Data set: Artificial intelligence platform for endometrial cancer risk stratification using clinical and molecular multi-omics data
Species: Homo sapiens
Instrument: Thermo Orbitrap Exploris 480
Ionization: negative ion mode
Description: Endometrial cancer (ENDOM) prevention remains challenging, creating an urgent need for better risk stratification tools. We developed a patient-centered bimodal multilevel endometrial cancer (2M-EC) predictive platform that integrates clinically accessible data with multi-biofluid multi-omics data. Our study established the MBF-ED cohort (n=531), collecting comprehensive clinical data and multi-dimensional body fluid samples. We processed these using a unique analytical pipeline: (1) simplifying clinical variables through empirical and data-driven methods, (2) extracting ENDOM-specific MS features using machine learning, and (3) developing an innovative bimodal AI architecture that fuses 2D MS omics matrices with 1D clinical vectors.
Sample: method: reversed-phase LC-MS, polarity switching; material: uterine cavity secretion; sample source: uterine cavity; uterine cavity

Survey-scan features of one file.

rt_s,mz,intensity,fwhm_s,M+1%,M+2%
266,821.425,8.6e5,4,74,-
266,641.278,8.4e5,3,63,-
266,695.785,8.4e5,5,73,-
267,684.794,2.5e6,4,72,-
267,411.131,6.3e5,3,-,-
267,398.086,6.1e5,3,-,-
267,74.868,5.2e5,5,-,-
268,510.888,2.5e6,4,95,-
268,690.795,2.2e6,3,63,-
268,158.939,1.4e6,119,-,-
268,172.098,1.1e6,5,-,-
268,658.287,9.6e5,5,31,-
268,915.437,7.4e5,5,99,-
268,679.261,5.5e5,5,-,-
268,99.009,3.9e6,4,-,-
268,139.040,3.3e6,4,11,-
268,788.816,2.9e6,4,70,-
268,85.205,1.9e6,4,-,-
268,265.033,1.8e6,4,13,-
268,103.040,1.5e6,12,-,-
268,85.261,1.3e6,4,-,-
268,799.807,1.2e6,4,68,-
268,83.014,1.1e6,4,-,-
268,785.809,7.7e5,4,91,-
268,796.799,6.8e5,4,72,-
268,295.043,6.5e5,5,-,-
268,209.046,6.3e5,5,-,-
268,240.988,6.3e5,4,-,-
268,85.316,5.9e5,4,-,-
269,596.784,5.2e6,4,69,-
269,296.100,1.4e6,4,14,-
269,985.547,9.1e5,3,-,-
269,607.775,8.4e5,4,65,-
269,641.258,7.8e5,3,49,-
269,549.784,7.4e5,3,93,-
270,501.217,5.1e6,5,48,-
270,228.124,6.6e5,3,-,-
270,514.325,6.5e5,3,-,-
270,512.208,5.7e5,5,73,-
270,89.024,4.5e6,7,-,-
270,539.271,1.7e6,3,59,-
271,667.842,5.7e5,3,69,-
271,435.688,5.6e5,6,-,-
272,607.309,6.2e5,3,30,-
272,230.140,1.2e6,4,-,-
273,273.034,2.1e6,5,15,-
273,278.055,1.1e6,3,-,-
273,528.268,1.0e6,3,45,-
274,89.024,4.0e6,4,-,-
274,742.307,3.2e6,4,70,-
274,96.970,1.8e6,5,-,-
274,753.298,1.1e6,4,69,-
274,487.209,1.0e6,4,70,-
274,81.258,6.8e5,4,-,-
274,583.309,5.5e5,4,-,-
275,224.056,3.4e6,7,11,-
275,180.067,2.6e6,5,8,-
275,243.135,6.6e5,6,-,-
275,246.038,5.1e5,7,-,-
276,147.045,1.2e6,5,-,-
276,250.033,7.7e5,5,-,-
276,247.059,6.9e5,5,-,-
276,196.062,6.8e5,4,-,-
276,314.114,6.0e5,5,-,-
276,577.292,5.8e5,5,45,-
276,546.729,5.4e5,3,45,-
276,230.043,5.2e5,4,-,-
276,119.050,5.2e5,5,-,-
276,206.082,1.3e6,5,16,-
276,136.017,7.5e5,3,-,-
276,130.087,7.1e5,7,-,-
277,151.040,2.4e6,4,10,-
277,112.023,1.2e6,3,-,-
278,144.012,7.8e5,4,-,-
278,436.220,5.8e5,4,-,-
278,284.081,5.3e5,3,-,-
278,268.117,1.9e6,4,-,-
278,208.095,1.8e6,4,14,-
278,333.001,1.8e6,5,16,11
278,125.097,8.2e5,4,-,-
278,247.119,6.7e5,3,-,-
278,156.012,6.1e5,5,-,-
279,354.983,4.2e6,5,15,8
279,202.108,3.4e6,6,11,-
279,289.011,2.0e6,5,17,12
279,387.009,9.9e5,5,14,-
279,757.830,9.1e5,4,92,-
279,321.037,7.2e5,5,-,-
279,590.287,6.4e5,3,-,-
279,120.045,5.4e5,3,-,-
280,544.203,2.3e6,6,55,-
280,441.308,7.6e5,3,-,-
280,89.024,4.1e6,21,-,-
280,249.013,5.2e5,6,-,-
281,315.135,2.9e6,4,18,-
281,381.107,2.7e6,3,25,-
281,164.035,2.5e6,6,8,-
281,403.089,1.3e6,4,18,-
281,103.040,1.2e6,5,-,-
281,330.084,7.8e5,5,-,-
